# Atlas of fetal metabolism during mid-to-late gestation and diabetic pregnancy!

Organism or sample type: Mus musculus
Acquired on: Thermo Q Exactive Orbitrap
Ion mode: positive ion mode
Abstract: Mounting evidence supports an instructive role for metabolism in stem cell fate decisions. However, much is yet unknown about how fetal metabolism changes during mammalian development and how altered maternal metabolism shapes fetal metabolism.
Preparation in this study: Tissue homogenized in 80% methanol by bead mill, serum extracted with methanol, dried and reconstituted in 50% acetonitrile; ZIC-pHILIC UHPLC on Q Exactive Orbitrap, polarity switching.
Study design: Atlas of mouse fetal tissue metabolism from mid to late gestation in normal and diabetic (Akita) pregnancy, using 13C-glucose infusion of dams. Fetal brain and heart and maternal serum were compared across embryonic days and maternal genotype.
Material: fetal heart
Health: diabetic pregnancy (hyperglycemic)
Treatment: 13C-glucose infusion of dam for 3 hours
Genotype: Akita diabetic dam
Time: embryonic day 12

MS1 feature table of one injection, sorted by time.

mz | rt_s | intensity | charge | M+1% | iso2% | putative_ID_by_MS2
224.2005 | 98 | 3.8e5 | - | - | - |
71.0852 | 98 | 3.8e5 | - | - | - |
343.2587 | 98 | 3.6e5 | - | - | - |
226.2162 | 98 | 3.4e5 | - | - | - |
326.3048 | 98 | 3.3e5 | - | - | - |
334.2499 | 98 | 3.1e5 | - | - | - |
355.2837 | 98 | 2.7e5 | - | - | - |
81.0694 | 98 | 2.6e5 | - | - | - |
464.2321 | 98 | 2.5e5 | - | - | - |
404.2063 | 101 | 4.7e7 | 1 | 24 | 4 | C22H30NO6+
219.1870 | 101 | 3.5e7 | 1 | 13 | - |
296.2578 | 101 | 2.1e7 | 1 | 21 | 2 |
278.2476 | 101 | 1.8e7 | 1 | 18 | 8 |
316.3203 | 101 | 1.5e7 | 1 | 19 | 3 | C19H42NO2+
294.2422 | 101 | 9.7e6 | 1 | 19 | - |
243.1826 | 101 | 5.6e6 | 2 | 38 | - |
310.2370 | 101 | 5.6e6 | 1 | 16 | - |
420.2009 | 101 | 4.2e6 | 1 | 21 | - |
228.2318 | 101 | 3.7e6 | 1 | 16 | - |
509.5033 | 101 | 3.6e6 | 1 | 32 | - |
403.1746 | 101 | 2.3e6 | 1 | 32 | - |
308.2213 | 101 | 2.2e6 | - | - | - |
384.2948 | 101 | 1.5e6 | - | - | - |
270.2423 | 101 | 1.4e6 | - | - | - |
282.1513 | 101 | 1.3e6 | 1 | 21 | - |
326.2318 | 101 | 1.2e6 | 1 | 29 | - |
324.2373 | 101 | 1.2e6 | - | - | - |
511.5197 | 101 | 1.2e6 | 1 | 42 | - |
280.1374 | 101 | 1.1e6 | - | - | - |
267.1223 | 101 | 9.9e5 | - | - | - |
507.4881 | 101 | 8.8e5 | - | - | - |
500.4588 | 101 | 8.0e5 | - | - | - |
381.2843 | 101 | 7.0e5 | - | - | - |
272.1854 | 101 | 6.9e5 | - | - | - |
156.1381 | 101 | 6.9e5 | - | - | - |
282.2527 | 101 | 6.2e5 | - | - | - |
418.1855 | 101 | 6.2e5 | - | - | - |
481.3728 | 101 | 6.1e5 | - | - | - |
502.2955 | 101 | 6.0e5 | - | - | - |
261.2210 | 101 | 5.6e5 | - | - | - |
279.2315 | 101 | 5.5e5 | - | - | - |
666.4464 | 101 | 5.3e5 | - | - | - |
279.1587 | 101 | 5.0e5 | - | - | - |
210.1849 | 101 | 4.4e5 | - | - | - |
800.5579 | 101 | 4.2e5 | - | - | - |
140.8857 | 101 | 4.2e5 | - | - | - |
305.2580 | 101 | 3.8e5 | - | - | - |
319.2741 | 101 | 3.6e5 | - | - | - |
329.2793 | 101 | 3.5e5 | - | - | - |
242.2111 | 101 | 3.3e5 | - | - | - |
105.0694 | 101 | 2.5e5 | - | - | - |
288.2890 | 103 | 4.8e7 | 1 | 18 | 2 |
316.2840 | 103 | 1.3e7 | 1 | 22 | 2 |
314.2683 | 103 | 9.0e6 | 1 | 21 | - |
419.1693 | 103 | 8.4e6 | 1 | 23 | 5 | C22H27O8+
312.2526 | 103 | 5.5e6 | 1 | 19 | - |
436.1958 | 103 | 4.9e6 | 1 | 29 | - | C22H30NO8+
292.2265 | 103 | 3.4e6 | 1 | 18 | - |
283.1170 | 103 | 3.0e6 | 1 | 18 | - |
328.2474 | 103 | 3.0e6 | 1 | 14 | - |
401.1588 | 103 | 2.6e6 | 1 | 25 | - |
276.2319 | 103 | 2.2e6 | 1 | 21 | - |
200.2007 | 103 | 2.1e6 | - | - | - |
395.2997 | 103 | 1.8e6 | - | - | - |
326.2528 | 103 | 1.5e6 | - | - | - |
481.4721 | 103 | 1.5e6 | 1 | 38 | - |
524.3701 | 103 | 1.4e6 | 1 | 31 | - |
290.2108 | 103 | 1.3e6 | 1 | 22 | - |
400.3415 | 103 | 1.1e6 | - | - | - |
282.1564 | 103 | 1.0e6 | - | - | - |
307.2374 | 103 | 9.9e5 | - | - | - |
282.2141 | 103 | 8.5e5 | - | - | - |
228.1955 | 103 | 7.9e5 | - | - | - |
520.3388 | 103 | 7.7e5 | - | - | - |
119.0485 | 103 | 7.5e5 | - | - | - |
282.3411 | 103 | 7.3e5 | - | - | - |
266.1958 | 103 | 6.8e5 | - | - | - |
291.2424 | 103 | 6.7e5 | - | - | - |
522.3551 | 103 | 6.5e5 | - | - | - |
544.3397 | 103 | 6.2e5 | - | - | - |
282.3239 | 103 | 6.2e5 | - | - | - |
249.1692 | 103 | 6.1e5 | - | - | - |
325.2482 | 103 | 5.5e5 | - | - | - |
214.1799 | 103 | 5.5e5 | - | - | - |
280.1993 | 103 | 5.0e5 | - | - | - |
280.3098 | 103 | 4.4e5 | - | - | - |
255.1587 | 103 | 4.4e5 | - | - | - |
274.0835 | 103 | 4.1e5 | - | - | - |
332.2789 | 103 | 4.1e5 | - | - | - |
324.2165 | 103 | 4.1e5 | - | - | - |
171.1013 | 103 | 4.0e5 | - | - | - |
498.4423 | 103 | 4.0e5 | - | - | - |
175.0963 | 103 | 3.8e5 | - | - | - |
233.1662 | 103 | 3.8e5 | - | - | - |
239.1639 | 103 | 3.5e5 | - | - | - |
248.1643 | 103 | 3.4e5 | - | - | - |
467.3567 | 103 | 3.4e5 | - | - | - |
118.0652 | 103 | 3.2e5 | - | - | - |
331.2945 | 103 | 3.1e5 | - | - | - |
306.2058 | 103 | 3.1e5 | - | - | - |
121.0638 | 103 | 3.0e5 | - | - | - |
426.3568 | 103 | 2.9e5 | - | - | - |
433.1489 | 103 | 2.8e5 | - | - | - |
304.2841 | 103 | 2.6e5 | - | - | - |
338.2663 | 103 | 2.6e5 | - | - | - |
356.2788 | 103 | 2.4e5 | - | - | - |
163.1327 | 106 | 8.0e6 | 1 | 8 | - |
496.3389 | 106 | 3.4e6 | 1 | 29 | - |
258.2787 | 106 | 3.3e6 | 1 | 13 | - |
251.1850 | 106 | 2.6e6 | 1 | 13 | - |
180.1592 | 106 | 2.3e6 | - | - | - |
330.2631 | 106 | 2.0e6 | 1 | 20 | - |
280.2067 | 106 | 9.7e5 | - | - | - |
242.1747 | 106 | 8.8e5 | - | - | - |
360.2009 | 106 | 8.3e5 | - | - | - |
198.1486 | 106 | 6.7e5 | - | - | - |
200.1642 | 106 | 5.7e5 | - | - | - |
469.1747 | 106 | 5.5e5 | - | - | - |
282.2423 | 106 | 4.9e5 | - | - | - |
372.3100 | 106 | 4.8e5 | - | - | - |
347.2897 | 106 | 4.7e5 | - | - | - |
365.3003 | 106 | 4.4e5 | - | - | - |
279.0931 | 106 | 4.4e5 | - | - | - |
246.1697 | 106 | 4.3e5 | - | - | - |
268.2266 | 106 | 4.2e5 | - | - | - |
268.2115 | 106 | 4.2e5 | - | - | - |
274.2162 | 106 | 4.1e5 | - | - | - |
280.2272 | 106 | 4.1e5 | - | - | - |
273.2896 | 106 | 4.0e5 | - | - | - |
228.1592 | 106 | 3.9e5 | - | - | - |
199.1327 | 106 | 3.4e5 | - | - | - |
288.3427 | 106 | 3.4e5 | - | - | - |
153.0908 | 106 | 3.3e5 | - | - | - |
229.1432 | 106 | 3.3e5 | - | - | - |
320.2558 | 106 | 3.2e5 | - | - | - |
336.2501 | 106 | 3.1e5 | - | - | - |
213.1482 | 106 | 2.9e5 | - | - | - |
268.1903 | 106 | 2.8e5 | - | - | - |
195.1378 | 106 | 2.5e5 | - | - | - |
323.2322 | 106 | 2.4e5 | - | - | - |
230.2475 | 109 | 6.3e6 | 1 | 14 | - |
186.1487 | 109 | 2.8e6 | - | - | - |
309.2262 | 109 | 2.4e6 | - | - | - |
212.1643 | 109 | 1.9e6 | - | - | - |
171.1490 | 109 | 1.4e6 | - | - | - |
244.1906 | 109 | 9.4e5 | - | - | - |
109.1014 | 109 | 6.4e5 | - | - | - |
450.1747 | 109 | 5.7e5 | - | - | - |
215.1275 | 109 | 5.6e5 | - | - | - |
123.0804 | 109 | 4.8e5 | - | - | - |
329.3156 | 109 | 4.7e5 | - | - | - |
226.1796 | 109 | 4.7e5 | - | - | - |
262.1646 | 109 | 4.1e5 | - | - | - |
181.1220 | 109 | 4.0e5 | - | - | - |
272.2580 | 109 | 3.8e5 | - | - | - |
115.0755 | 109 | 3.6e5 | - | - | - |
257.2219 | 109 | 3.6e5 | - | - | - |
432.2797 | 109 | 3.5e5 | - | - | - |
169.1221 | 109 | 3.0e5 | - | - | - |
203.1387 | 109 | 3.0e5 | - | - | - |
352.2460 | 109 | 3.0e5 | - | - | - |
324.2012 | 109 | 3.0e5 | - | - | - |
346.2581 | 109 | 2.9e5 | - | - | - |
169.0857 | 109 | 2.7e5 | - | - | - |
278.1595 | 109 | 2.7e5 | - | - | - |
241.1907 | 112 | 1.8e7 | 1 | 12 | - | C13H25N2O2+
172.1330 | 112 | 6.7e6 | 1 | 10 | - |
193.1433 | 112 | 1.5e6 | - | - | - |
301.2842 | 112 | 1.4e6 | - | - | - |
282.2654 | 112 | 1.3e6 | - | - | - |
221.1644 | 112 | 9.0e5 | - | - | - |
224.1642 | 112 | 8.4e5 | - | - | - |
343.2948 | 112 | 8.2e5 | - | - | - |
434.1800 | 112 | 7.6e5 | - | - | - |
155.1064 | 112 | 7.4e5 | - | - | - |
210.1697 | 112 | 7.3e5 | - | - | - |
210.1486 | 112 | 7.2e5 | - | - | - |
344.2270 | 112 | 6.7e5 | - | - | - |
182.1539 | 112 | 6.1e5 | - | - | - |
388.2532 | 112 | 5.8e5 | - | - | - |
295.2109 | 112 | 4.7e5 | - | - | - |
183.1015 | 112 | 4.4e5 | - | - | - |
223.1537 | 112 | 3.8e5 | - | - | - |
263.1728 | 112 | 3.8e5 | - | - | - |
324.1224 | 112 | 3.1e5 | - | - | - |
417.1534 | 112 | 3.0e5 | - | - | - |
240.1590 | 112 | 3.0e5 | - | - | - |
211.1326 | 112 | 2.8e5 | - | - | - |
135.1015 | 114 | 8.1e6 | - | - | - |
229.1907 | 114 | 6.3e6 | 1 | 12 | - |
302.1955 | 114 | 5.8e6 | 1 | 18 | - |
190.1437 | 114 | 3.2e6 | 1 | 9 | 26 |
170.1537 | 114 | 2.1e6 | - | - | - |
221.1695 | 114 | 1.4e6 | 2 | 24 | - |
188.1645 | 114 | 1.2e6 | - | - | - |
158.1173 | 114 | 8.0e5 | - | - | - |
449.1433 | 114 | 6.6e5 | - | - | - |
292.2114 | 114 | 6.2e5 | - | - | - |
313.3206 | 114 | 5.1e5 | - | - | - |
207.1490 | 114 | 3.9e5 | - | - | - |
